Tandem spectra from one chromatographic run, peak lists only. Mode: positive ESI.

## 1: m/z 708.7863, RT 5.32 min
m/e = 706.3524; 692.4728; 689.4363; 685.4399; 663.4417; 564.9028; 528.6335; 473.9870; 453.9842; 444.9396; 408.0576; 395.4069; 392.2359; 373.1246; 372.1604; 339.2815; 331.0522; 319.1801; 304.1078; 303.1646; 248.1996; 246.9754; 234.1924; 233.1923; 230.0934; 219.0932; 189.1185; 184.0764; 178.1263; 177.1053; 157.0869; 147.0833; 141.8528; 133.0834; 131.0714; 110.0382
Rel. Int. = 73; 53; 57; 60; 56; 75; 72; 67; 59; 61; 63; 57; 72; 53; 80; 49; 57; 53; 68; 68; 60; 59; 56; 91; 53; 61; 53; 57; 52; 56; 69; 60; 65; 100; 57; 51

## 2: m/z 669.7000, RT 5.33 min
m/e = 668.1907; 655.3831; 652.2082; 639.7114; 635.2751; 627.3705; 625.2889; 615.1596; 609.2612; 605.4068; 594.9599; 586.6216; 584.2961; 551.2422; 545.2969; 540.0311; 477.1153; 435.2214; 371.1631; 364.8376; 359.2199; 355.1499; 345.1895; 342.1830; 339.1676; 338.3143; 319.2226; 315.1012; 311.2944; 239.1268; 222.9893; 205.1890; 192.0026; 187.1178; 181.0836; 163.1091
Rel. Int. = 58; 100; 57; 49; 49; 62; 58; 53; 51; 51; 64; 60; 53; 61; 52; 52; 65; 53; 57; 56; 61; 51; 48; 68; 64; 64; 57; 48; 55; 49; 57; 55; 51; 74; 55; 56

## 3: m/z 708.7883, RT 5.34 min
m/e = 644.4056; 616.8536; 615.2238; 580.3298; 566.5779; 562.2193; 558.4134; 528.8436; 497.3718; 491.9283; 475.7645; 414.0563; 390.2205; 374.1898; 371.1576; 366.2110; 360.1587; 355.1861; 337.1331; 337.1039; 319.2190; 308.0868; 291.0743; 278.2237; 277.2188; 257.1346; 249.1126; 224.1318; 217.0742; 213.1228; 205.1605; 184.0735; 177.1144; 159.1234; 153.1241; 147.0784
Rel. Int. = 67; 60; 62; 58; 82; 72; 65; 68; 65; 65; 58; 61; 58; 67; 82; 82; 57; 68; 61; 62; 75; 62; 76; 99; 76; 58; 76; 65; 62; 100; 60; 67; 62; 92; 57; 68

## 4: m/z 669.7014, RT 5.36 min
m/e = 667.8709; 667.2300; 666.4684; 657.1919; 653.3004; 622.7778; 604.6669; 602.7601; 583.2857; 503.2865; 497.0340; 493.1731; 473.9471; 419.2190; 388.2217; 357.1427; 355.1969; 352.2193; 338.2615; 335.2245; 331.1673; 226.0152; 149.0880; 127.0317; 120.9214; 109.0612
Rel. Int. = 37; 25; 100; 25; 34; 29; 25; 29; 26; 25; 26; 26; 28; 26; 29; 35; 26; 30; 36; 25; 28; 28; 26; 33; 25; 28

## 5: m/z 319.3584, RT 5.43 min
m/e = 317.1529; 315.2139; 301.2138; 299.1996; 282.0635; 271.0544; 253.1929; 237.1705; 233.0675; 217.1180; 198.1359; 197.1400; 185.0908; 182.0299; 175.1192; 171.1121; 165.1279; 161.0948; 159.0773; 157.0976; 155.0804; 155.0581; 153.0821; 152.0574; 150.1030; 143.0852; 141.0704; 135.1206; 131.0985; 129.0658; 128.0587; 111.0842; 109.0966; 109.0675; 107.0507; 105.0670
Rel. Int. = 25; 22; 100; 37; 23; 23; 22; 26; 22; 22; 25; 31; 36; 27; 24; 55; 27; 22; 39; 44; 26; 26; 23; 27; 23; 23; 48; 22; 23; 39; 32; 21; 21; 22; 24; 24

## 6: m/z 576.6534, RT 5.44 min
m/e = 574.4814; 559.3831; 542.2570; 501.1150; 499.7306; 496.2802; 485.6500; 481.3271; 479.1903; 447.2586; 417.2812; 408.1573; 397.6846; 393.1737; 381.3249; 307.1581; 295.1382; 277.2188; 263.1197; 258.2683; 243.1218; 239.1204; 235.1522; 234.2103; 233.1900; 230.1172; 214.1085; 211.1488; 200.1014; 186.0874; 177.1200; 169.0788; 165.0869; 147.0831; 121.0659; 119.0513
Rel. Int. = 34; 100; 41; 34; 34; 34; 37; 31; 32; 40; 34; 31; 47; 31; 34; 34; 38; 65; 32; 32; 38; 30; 30; 30; 48; 34; 30; 30; 35; 30; 46; 37; 34; 32; 41; 32

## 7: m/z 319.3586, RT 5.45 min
m/e = 317.2102; 302.2130; 301.2161; 299.2012; 279.2199; 271.2083; 262.1200; 256.2402; 256.1461; 243.2872; 221.1239; 215.1024; 205.1139; 201.1304; 199.1707; 199.1455; 194.2367; 190.1319; 189.1181; 189.0409; 178.0941; 174.0858; 161.0938; 159.1175; 145.0632; 143.8741; 141.0644; 138.9196; 131.0802; 125.0546; 123.0842; 121.0965; 116.0546; 106.0746; 92.0553; 91.0557
Rel. Int. = 40; 50; 100; 26; 20; 23; 22; 29; 23; 24; 20; 20; 22; 21; 24; 24; 26; 20; 21; 22; 23; 22; 32; 21; 20; 23; 29; 19; 37; 19; 20; 32; 20; 20; 20; 27

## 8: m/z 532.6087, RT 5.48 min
m/e = 530.3324; 517.3607; 516.3603; 515.4073; 515.3530; 472.7999; 422.1732; 413.9749; 404.2348; 373.1623; 365.2630; 365.1718; 341.2189; 335.1825; 322.2371; 317.1989; 304.1835; 279.0937; 277.2192; 271.1691; 251.1954; 242.2786; 231.1325; 223.0782; 222.1400; 213.0441; 201.0765; 200.0986; 199.0922; 171.1213; 163.0733; 149.1318; 147.0806; 133.0905; 109.0633; 107.0857
Rel. Int. = 34; 61; 52; 36; 100; 36; 39; 32; 36; 34; 37; 47; 31; 32; 30; 30; 50; 35; 30; 33; 29; 30; 43; 33; 29; 32; 28; 39; 30; 32; 30; 48; 32; 36; 30; 33

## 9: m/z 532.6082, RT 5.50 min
m/e = 517.3610; 516.3641; 515.3604; 512.2054; 510.8013; 494.0358; 487.2481; 453.5304; 428.4935; 403.2332; 371.8953; 359.6869; 341.1605; 316.2007; 303.2291; 300.1197; 291.9985; 290.1415; 279.1968; 279.0475; 277.2173; 275.0993; 271.1595; 270.1578; 261.1258; 253.1425; 248.0772; 233.1858; 225.0771; 199.0896; 177.1158; 165.0941; 163.0811; 156.9845; 135.0861; 133.0879
Rel. Int. = 14; 35; 100; 11; 10; 10; 16; 10; 9; 21; 12; 12; 10; 9; 16; 9; 10; 10; 11; 9; 21; 9; 10; 9; 10; 9; 10; 14; 9; 8; 11; 16; 9; 9; 9; 10

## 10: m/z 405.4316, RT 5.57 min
m/e = 403.2463; 390.2518; 385.2365; 360.1247; 357.1740; 355.2849; 353.1577; 338.0837; 328.2250; 328.1906; 318.1462; 317.1372; 307.2322; 293.1314; 278.2070; 263.0457; 256.1559; 250.0713; 248.2025; 219.0959; 212.1478; 205.0939; 200.1579; 191.1790; 191.1020; 188.0799; 184.0735; 183.0894; 181.0488; 175.1088; 171.0772; 142.0139; 139.0042; 133.0654; 96.0772; 68.9332
Rel. Int. = 100; 43; 34; 39; 41; 39; 45; 36; 40; 43; 35; 36; 37; 47; 40; 38; 35; 33; 36; 40; 34; 37; 42; 40; 34; 40; 50; 37; 44; 43; 34; 43; 34; 33; 44; 35

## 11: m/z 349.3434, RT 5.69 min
m/e = 347.2308; 340.1836; 331.1497; 326.2111; 324.1191; 317.0930; 302.2678; 290.1958; 286.1120; 277.1428; 271.1400; 268.1143; 264.0667; 252.7280; 251.1677; 251.0857; 249.1378; 235.2044; 235.1007; 229.1887; 227.0548; 213.0676; 211.1578; 209.1530; 208.1412; 205.1549; 194.0762; 191.1158; 165.0616; 162.8449; 161.1303; 143.0735; 136.9730; 118.0678; 110.9711; 107.0508
Rel. Int. = 100; 52; 64; 52; 53; 53; 59; 59; 47; 57; 44; 43; 43; 55; 52; 52; 48; 44; 54; 55; 49; 52; 64; 59; 44; 46; 60; 54; 69; 49; 51; 64; 44; 49; 44; 44

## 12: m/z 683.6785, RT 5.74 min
m/e = 681.4231; 680.5192; 680.4548; 655.3939; 579.8559; 517.3753; 516.2896; 488.2245; 427.2426; 424.9178; 412.1949; 379.2405; 374.1502; 373.1582; 372.1614; 371.1612; 365.1459; 357.2082; 355.1618; 335.2204; 324.2662; 320.2512; 311.0840; 297.1455; 295.1422; 284.3277; 257.2210; 257.1093; 256.1180; 251.0985; 234.1955; 232.0778; 160.1040; 137.1338; 121.0990; 89.8824
Rel. Int. = 18; 10; 13; 8; 9; 8; 8; 8; 8; 10; 9; 8; 10; 9; 25; 100; 10; 11; 17; 10; 8; 13; 9; 9; 11; 8; 8; 15; 9; 9; 9; 8; 8; 12; 9; 11

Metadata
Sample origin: Cyanobacteria
MS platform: maXis
Preparation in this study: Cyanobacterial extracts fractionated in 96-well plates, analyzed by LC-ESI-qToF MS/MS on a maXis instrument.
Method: LC-ESI-qToF MS/MS, maXis
Dataset: Cyanobacteria
